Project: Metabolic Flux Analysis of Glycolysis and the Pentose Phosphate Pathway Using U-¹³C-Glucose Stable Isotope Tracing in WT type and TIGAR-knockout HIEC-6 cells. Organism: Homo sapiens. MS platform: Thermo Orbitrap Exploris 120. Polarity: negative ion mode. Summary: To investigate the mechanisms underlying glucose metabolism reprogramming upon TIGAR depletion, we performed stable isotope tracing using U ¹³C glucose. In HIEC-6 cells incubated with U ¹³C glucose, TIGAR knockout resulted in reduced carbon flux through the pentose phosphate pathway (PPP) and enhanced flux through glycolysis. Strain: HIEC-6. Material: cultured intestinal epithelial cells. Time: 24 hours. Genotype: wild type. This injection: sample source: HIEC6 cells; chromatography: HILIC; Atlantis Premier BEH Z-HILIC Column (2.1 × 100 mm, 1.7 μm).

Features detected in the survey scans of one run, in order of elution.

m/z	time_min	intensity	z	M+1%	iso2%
450.1909	2.27	3.7e5	1	29	27
684.2739	2.27	2.9e5	-	-	-
447.1701	2.27	2.8e5	-	-	-
436.2403	2.27	2.7e5	-	-	-
601.2725	2.27	2.3e5	-	-	-
267.9487	2.27	2.3e5	-	-	-
377.1227	2.28	1.8e6	-	-	-
448.1963	2.28	1.6e6	-	-	-
117.9287	2.28	9.9e5	1	10	-
530.1993	2.28	6.0e5	-	-	-
265.9512	2.28	4.8e5	-	-	-
365.1669	2.28	4.6e5	-	-	-
390.0576	2.28	2.7e5	-	-	-
284.9998	2.28	2.7e5	-	-	-
612.2023	2.28	2.5e5	-	-	-
696.2294	2.28	2.2e5	-	-	-
313.0976	2.28	1.9e6	1	15	6
115.9207	2.28	1.3e6	-	-	-
381.0950	2.28	7.6e5	1	13	-
222.9815	2.28	4.8e5	-	-	-
263.9542	2.28	4.6e5	-	-	-
253.1445	2.28	3.9e5	1	21	-
118.9270	2.28	3.6e5	-	-	-
343.1724	2.28	3.4e5	-	-	-
308.0447	2.28	3.1e5	-	-	-
683.2761	2.28	2.1e5	-	-	-
249.1357	2.29	8.9e5	1	12	-
531.1968	2.29	7.7e5	-	-	-
146.9660	2.29	6.9e5	-	-	-
240.9921	2.29	3.1e5	-	-	-
221.1408	2.29	3.0e5	-	-	-
613.2002	2.29	2.9e5	1	40	-
202.0383	2.29	2.5e5	-	-	-
132.0939	2.29	2.3e5	-	-	-
697.2274	2.29	2.3e5	1	64	-
202.0788	2.29	1.2e6	-	-	-
285.9772	2.29	6.6e5	-	-	-
247.0260	2.29	3.3e5	-	-	-
288.0766	2.30	4.9e5	1	16	-
460.1234	2.30	4.9e5	-	-	-
287.9743	2.30	2.6e5	-	-	-
213.0938	2.30	2.5e5	-	-	-
259.9615	2.30	2.4e5	-	-	-
308.0505	2.30	2.1e5	-	-	-
136.8917	2.30	4.5e5	-	-	-
152.0023	2.31	4.1e5	-	-	-
459.1258	2.31	2.4e5	-	-	-
170.8332	2.32	4.5e5	-	-	-
142.9249	2.33	7.3e5	-	-	-
114.9493	2.33	2.7e5	-	-	-
159.9392	2.34	9.2e5	1	3	-
163.8403	2.35	3.2e5	-	-	-
142.9249	2.35	7.0e5	-	-	-
168.9894	2.36	4.0e5	-	-	-
141.0170	2.37	1.6e6	1	5	-
165.8373	2.37	3.8e5	-	-	-
163.8403	2.37	3.7e5	-	-	-
141.0170	2.39	1.6e6	-	-	-
168.8362	2.39	5.3e5	-	-	-
242.0782	2.39	3.4e5	-	-	-
181.0506	2.39	3.4e5	1	10	-
194.9058	2.39	1.6e6	-	-	-
211.9292	2.39	2.1e5	-	-	-
216.8538	2.39	2.0e5	-	-	-
163.8403	2.40	4.4e5	-	-	-
166.0179	2.40	4.1e5	-	-	-
116.9725	2.40	2.8e5	-	-	-
136.8920	2.41	3.8e5	-	-	-
214.0155	2.42	2.4e5	-	-	-
203.0825	2.44	7.0e5	-	-	-
115.9207	2.44	6.1e5	-	-	-
260.8834	2.44	4.5e5	-	-	-
216.9900	2.44	3.2e5	-	-	-
460.1234	2.44	2.7e5	-	-	-
134.8946	2.44	1.8e6	-	-	-
380.0459	2.44	8.5e5	-	-	-
357.9264	2.44	2.2e5	-	-	-
212.0904	2.45	1.7e6	1	12	-
166.0179	2.45	1.7e6	1	5	20
100.9336	2.45	1.5e6	-	-	-
451.1190	2.45	8.6e5	1	16	-
285.0894	2.45	7.4e5	1	11	6
306.0493	2.45	5.3e5	1	16	37
164.0717	2.45	5.2e5	-	-	-
285.9772	2.45	5.1e5	-	-	-
320.0248	2.45	4.8e5	1	11	-
125.8747	2.45	4.5e5	-	-	-
188.0460	2.45	4.3e5	-	-	-
353.0783	2.45	4.3e5	1	14	90
531.1966	2.45	3.9e5	1	28	-
226.9038	2.45	3.8e5	-	-	-
247.0260	2.45	3.5e5	-	-	-
288.0766	2.45	3.1e5	1	16	-
262.8804	2.45	3.0e5	-	-	-
262.9525	2.45	2.7e5	-	-	-
272.0990	2.45	2.3e5	-	-	-
120.0316	2.45	2.3e5	-	-	-
365.1669	2.45	2.3e5	-	-	-
359.1499	2.45	2.2e5	-	-	-
307.0472	2.45	1.3e6	1	11	-
356.0013	2.45	1.3e6	1	8	35
224.9067	2.45	1.1e6	-	-	-
115.9207	2.45	1.1e6	-	-	-
202.0788	2.45	9.1e5	-	-	-
317.1017	2.45	8.6e5	-	-	-
171.0775	2.45	8.0e5	1	9	-
283.0027	2.45	4.5e5	1	13	39
265.9511	2.45	3.7e5	-	-	-
215.0648	2.45	3.4e5	-	-	-
379.1177	2.45	3.2e5	-	-	-
263.9542	2.45	3.0e5	-	-	-
299.1378	2.45	2.9e5	1	16	-
530.1994	2.45	2.9e5	-	-	-
381.0950	2.45	2.7e5	-	-	-
265.1479	2.45	2.6e5	-	-	-
101.9337	2.45	2.4e5	-	-	-
449.1939	2.46	2.1e6	1	16	5
132.0125	2.46	1.6e6	1	5	5
377.1227	2.46	1.1e6	-	-	-
448.1963	2.46	7.8e5	-	-	-
208.0559	2.46	4.8e5	-	-	-
195.9058	2.46	4.2e5	-	-	-
338.9950	2.46	4.1e5	-	-	-
248.0237	2.46	3.1e5	-	-	-
319.0972	2.46	3.1e5	-	-	-
201.0710	2.46	2.7e5	-	-	-
240.9921	2.46	2.5e5	-	-	-
336.1102	2.46	2.0e5	-	-	-
100.9336	2.46	1.7e6	-	-	-
215.0674	2.46	8.9e5	-	-	-
222.9816	2.46	4.8e5	-	-	-
131.0844	2.46	3.2e5	-	-	-
476.1432	2.46	3.2e5	-	-	-
168.0121	2.46	2.5e5	-	-	-
450.1906	2.46	2.3e5	1	47	-
522.1890	2.47	7.1e5	1	23	-
293.1754	2.47	3.5e5	1	19	-
316.8901	2.47	3.0e5	1	25	-
344.0510	2.47	2.2e5	-	-	-
132.0125	2.47	1.4e6	-	-	-
157.0367	2.47	1.0e6	-	-	-
171.0775	2.47	1.0e6	-	-	-
246.0281	2.47	7.6e5	1	8	7
521.1915	2.47	4.2e5	-	-	-
202.0383	2.47	2.0e5	-	-	-
94.9808	2.48	5.1e5	-	-	-
114.0309	2.48	2.9e5	-	-	-
97.0043	2.48	2.7e5	-	-	-
428.9964	2.48	2.5e5	-	-	-
236.9528	2.48	2.3e5	-	-	-
142.0662	2.48	2.2e5	-	-	-
314.9926	2.48	2.2e5	-	-	-
160.9356	2.48	1.5e6	-	-	-
356.1591	2.48	8.0e5	1	22	-
209.1547	2.48	7.1e5	1	15	-
136.8917	2.48	6.3e5	-	-	-
159.0928	2.48	5.8e5	-	-	-
116.0506	2.48	5.5e5	1	11	-
114.9341	2.48	4.6e5	-	-	-
390.0969	2.48	3.4e5	-	-	-
253.1445	2.48	3.3e5	-	-	-
122.9758	2.48	3.2e5	-	-	-
135.8948	2.48	2.6e5	-	-	-
288.0602	2.48	2.3e5	-	-	-
241.0074	2.48	2.2e5	-	-	-
358.0844	2.48	2.1e5	-	-	-
427.0713	2.48	7.4e5	1	21	36
429.1544	2.48	6.7e5	1	23	-
331.9535	2.48	5.8e5	1	14	68
265.0366	2.48	4.9e5	-	-	-
391.0942	2.48	2.6e5	-	-	-
225.0645	2.49	5.1e5	1	16	-
261.0412	2.49	5.0e5	-	-	-
595.1844	2.49	2.0e5	-	-	-
134.8947	2.49	1.9e6	-	-	-
130.0911	2.49	3.6e5	-	-	-
319.0231	2.49	2.7e5	-	-	-
285.0852	2.50	6.6e5	1	18	-
168.9894	2.50	4.0e5	-	-	-
307.0676	2.50	2.0e5	-	-	-
114.9341	2.52	2.4e5	-	-	-
160.9355	2.53	2.1e6	-	-	-
159.9392	2.53	7.6e5	-	-	-
142.9249	2.53	5.3e5	-	-	-
163.8403	2.53	4.1e5	-	-	-
170.8332	2.53	8.5e5	1	6	48
174.8292	2.53	2.0e5	-	-	-
168.9893	2.54	3.6e5	-	-	-
114.9493	2.54	3.1e5	-	-	-
146.0459	2.54	2.4e5	-	-	-
102.0197	2.56	2.5e5	-	-	-
146.0459	2.56	4.2e5	1	7	-
251.0972	2.57	1.4e6	1	12	5
281.1078	2.57	1.3e6	1	13	5
263.0972	2.57	1.0e6	1	12	5
233.0866	2.57	8.3e5	1	11	4
147.0676	2.57	4.9e5	1	11	-
217.1095	2.57	4.8e5	1	13	-
289.1306	2.57	3.9e5	1	16	-
115.9207	2.57	2.1e5	-	-	-
153.0670	2.57	3.5e5	1	12	-
238.0947	2.58	2.0e5	-	-	-
134.8947	2.58	7.6e5	-	-	-
217.0030	2.58	8.7e5	-	-	-
357.0616	2.59	3.6e5	-	-	-
191.9842	2.59	4.0e5	-	-	-
146.9660	2.60	3.4e5	-	-	-
144.8663	2.60	2.0e5	-	-	-
217.0030	2.61	9.2e5	-	-	-
172.8302	2.61	5.7e5	-	-	-
168.8362	2.61	7.0e5	-	-	-
190.9860	2.61	2.1e5	-	-	-
85.0043	2.62	3.1e5	-	-	-
194.9058	2.62	1.5e6	-	-	-
211.9292	2.62	3.2e5	1	6	34
116.0353	2.62	4.4e5	1	5	-
142.9249	2.62	4.3e5	-	-	-
208.0615	2.63	2.6e5	-	-	-
235.9790	2.63	2.0e5	-	-	-
163.8403	2.63	5.1e5	-	-	-
165.8373	2.63	5.0e5	-	-	-
136.8920	2.63	4.1e5	-	-	-
191.9842	2.63	4.1e5	-	-	-
141.0170	2.64	1.8e6	-	-	-
201.0255	2.64	6.1e5	-	-	-
164.0717	2.64	2.3e5	-	-	-
144.8664	2.64	2.1e5	-	-	-
168.8362	2.64	6.9e5	-	-	-
114.9341	2.64	2.4e5	-	-	-
218.9583	2.65	2.0e5	-	-	-
170.8332	2.66	1.1e6	-	-	-
282.0844	2.66	4.3e5	1	12	-
114.9493	2.66	2.7e5	-	-	-
136.8920	2.67	4.7e5	-	-	-
168.9894	2.68	3.6e5	-	-	-
136.8917	2.68	6.1e5	-	-	-
114.9341	2.68	2.4e5	-	-	-
156.0780	2.69	5.1e5	-	-	-
114.9493	2.69	2.9e5	-	-	-
176.0838	2.69	2.3e5	-	-	-
160.9355	2.69	1.6e6	-	-	-
159.9392	2.69	6.5e5	-	-	-
325.0036	2.70	6.8e5	1	10	5
215.0231	2.70	5.5e5	1	6	-
414.0333	2.70	4.6e5	1	10	9
233.0214	2.70	4.0e5	-	-	-
263.9846	2.70	3.9e5	1	9	50
100.9336	2.70	3.2e5	-	-	-
207.0978	2.70	1.9e6	1	6	-
134.8947	2.70	1.9e6	-	-	-
194.9058	2.70	1.8e6	-	-	-
276.9147	2.70	1.5e6	1	6	64
319.0768	2.70	7.3e5	1	11	10
142.9249	2.70	4.5e5	-	-	-
206.0024	2.70	3.8e5	-	-	-
307.0231	2.70	3.7e5	1	11	-
324.0058	2.70	3.3e5	-	-	-
176.0839	2.70	3.1e5	-	-	-
209.1547	2.70	3.0e5	-	-	-
115.9207	2.70	2.4e5	-	-	-
240.9380	2.70	2.2e5	-	-	-
230.0468	2.71	9.9e5	-	-	-
389.9890	2.71	4.3e5	1	10	48
300.9591	2.71	2.9e5	1	10	36
282.9930	2.71	2.2e5	-	-	-
191.9838	2.71	4.8e5	-	-	-
195.9058	2.72	2.9e5	-	-	-
114.9493	2.73	2.9e5	-	-	-
151.0612	2.73	2.9e5	-	-	-
174.8291	2.73	2.6e5	-	-	-
163.8403	2.74	4.2e5	-	-	-
201.0255	2.74	5.6e5	-	-	-
159.9392	2.75	5.1e5	-	-	-
182.0129	2.76	6.9e5	1	6	5
163.8403	2.76	4.2e5	-	-	-
165.8373	2.76	4.8e5	-	-	-
91.0311	2.76	4.2e5	-	-	-
187.0419	2.77	1.2e6	-	-	-
208.9731	2.77	4.4e5	-	-	-
192.0657	2.77	1.3e6	-	-	-
170.8333	2.77	6.9e5	-	-	-
78.9188	2.77	4.6e5	-	-	-
319.0284	2.77	2.8e5	-	-	-
316.0342	2.77	2.2e5	-	-	-
91.0311	2.78	1.1e6	-	-	-
141.0170	2.78	8.2e5	-	-	-
319.1311	2.78	6.8e5	1	12	-
146.0823	2.78	6.0e5	1	6	-
333.1272	2.78	3.9e5	-	-	-
226.0892	2.78	2.2e5	-	-	-
178.8440	2.78	4.8e5	-	-	-
330.1171	2.78	2.4e5	1	20	-
80.9168	2.79	1.9e6	-	-	-
212.7856	2.79	3.6e5	-	-	-
316.1210	2.79	3.5e5	-	-	-
303.0810	2.79	2.5e5	-	-	-
300.1065	2.79	2.2e5	-	-	-
276.0621	2.79	2.0e5	-	-	-
78.9189	2.79	2.0e6	-	-	-
130.0874	2.79	1.6e6	-	-	-
238.9837	2.79	7.8e5	-	-	-
100.9336	2.79	5.1e5	-	-	-
201.0380	2.79	4.9e5	1	11	16
249.9882	2.79	4.2e5	-	-	-
115.0208	2.79	3.6e5	-	-	-
71.0138	2.79	3.4e5	-	-	-
298.0295	2.79	3.0e5	-	-	-
224.0224	2.79	2.9e5	-	-	-
173.9626	2.79	2.2e5	-	-	-
300.0276	2.79	2.0e5	-	-	-
218.7784	2.79	2.0e5	-	-	-
191.0622	2.79	2.0e5	-	-	-
130.0510	2.80	2.8e5	-	-	-
207.0582	2.80	1.4e6	-	-	-
186.0455	2.80	1.3e6	1	8	-
180.8421	2.81	1.6e6	-	-	-
178.8441	2.81	1.5e6	-	-	-
134.8947	2.81	1.5e6	-	-	-
90.0278	2.81	1.2e6	-	-	-
258.7329	2.81	8.7e5	-	-	-
118.0308	2.81	6.2e5	-	-	-
304.6803	2.81	5.3e5	-	-	-
253.7372	2.81	5.2e5	-	-	-
237.9858	2.81	5.0e5	-	-	-
74.0239	2.81	3.7e5	-	-	-
302.6825	2.81	3.5e5	-	-	-
306.6781	2.81	3.0e5	-	-	-
251.7393	2.81	2.1e5	-	-	-
227.0324	2.81	2.1e5	-	-	-
202.0788	2.81	1.4e6	-	-	-
260.7304	2.81	8.7e5	1	10	60
203.0866	2.81	7.9e5	-	-	-
240.9959	2.81	4.6e5	-	-	-
209.7875	2.81	3.8e5	-	-	-
255.7348	2.81	2.7e5	-	-	-
87.0088	2.81	2.6e5	-	-	-
354.0074	2.81	2.1e5	-	-	-
184.9287	2.81	2.0e5	-	-	-
193.9426	2.81	2.0e5	-	-	-
176.9726	2.81	3.7e5	-	-	-
165.8944	2.81	3.7e5	-	-	-
163.8965	2.81	3.5e5	-	-	-
256.7353	2.81	3.2e5	-	-	-
201.0710	2.81	3.2e5	-	-	-
186.0456	2.82	1.3e6	-	-	-
241.9938	2.82	6.8e5	-	-	-
216.7807	2.82	5.8e5	-	-	-
212.7857	2.82	4.4e5	-	-	-
207.7898	2.82	3.9e5	-	-	-
204.0481	2.82	1.5e6	-	-	-
134.8947	2.82	1.5e6	-	-	-
214.7831	2.82	6.8e5	-	-	-
90.0188	2.82	3.8e5	-	-	-
130.0874	2.83	1.7e6	-	-	-
246.9781	2.83	4.3e5	-	-	-
171.0275	2.83	2.2e5	-	-	-
191.0623	2.83	2.2e5	-	-	-
149.9931	2.83	2.8e5	-	-	-
80.9168	2.84	1.1e6	-	-	-
85.0043	2.84	3.3e5	-	-	-
134.8949	2.84	1.4e6	-	-	-
204.9652	2.84	2.4e5	-	-	-
267.0657	2.84	2.2e5	-	-	-
170.8332	2.85	7.2e5	-	-	-
207.9753	2.85	3.6e5	-	-	-
174.0375	2.85	3.5e5	-	-	-
134.8947	2.85	1.5e6	-	-	-
208.9731	2.85	6.5e5	-	-	-
277.0736	2.85	3.7e5	1	13	-
177.0121	2.85	2.9e5	-	-	-
171.9469	2.86	2.1e5	-	-	-
280.0837	2.86	6.4e5	1	8	-
174.9569	2.86	3.6e5	-	-	-
71.0138	2.88	2.8e5	-	-	-
136.8919	2.88	3.7e5	-	-	-
205.9631	2.88	3.3e5	-	-	-
130.0874	2.89	1.3e6	-	-	-
73.0295	2.89	3.0e5	-	-	-
103.0401	2.90	2.8e5	-	-	-
179.0561	2.90	9.0e5	1	8	-
160.9355	2.90	6.4e5	-	-	-
159.9392	2.90	4.1e5	-	-	-
215.0328	2.91	1.3e6	1	7	33
367.1053	2.91	5.6e5	-	-	-
71.0139	2.91	3.9e5	-	-	-
204.0481	2.91	2.5e5	-	-	-
113.0244	2.91	2.2e5	-	-	-
221.0529	2.92	2.5e5	-	-	-
190.9860	2.92	2.1e5	-	-	-
373.1254	2.92	2.0e5	-	-	-
113.0244	2.92	2.1e5	-	-	-
278.9814	2.93	3.9e5	-	-	-
141.0169	2.94	1.6e6	-	-	-
217.0030	2.94	9.0e5	-	-	-
160.9355	2.94	7.8e5	-	-	-
134.8948	2.95	1.3e6	-	-	-
114.9493	2.95	2.7e5	-	-	-
172.8302	2.95	4.1e5	-	-	-
160.9355	2.96	8.3e5	-	-	-
170.8332	2.97	7.7e5	-	-	-
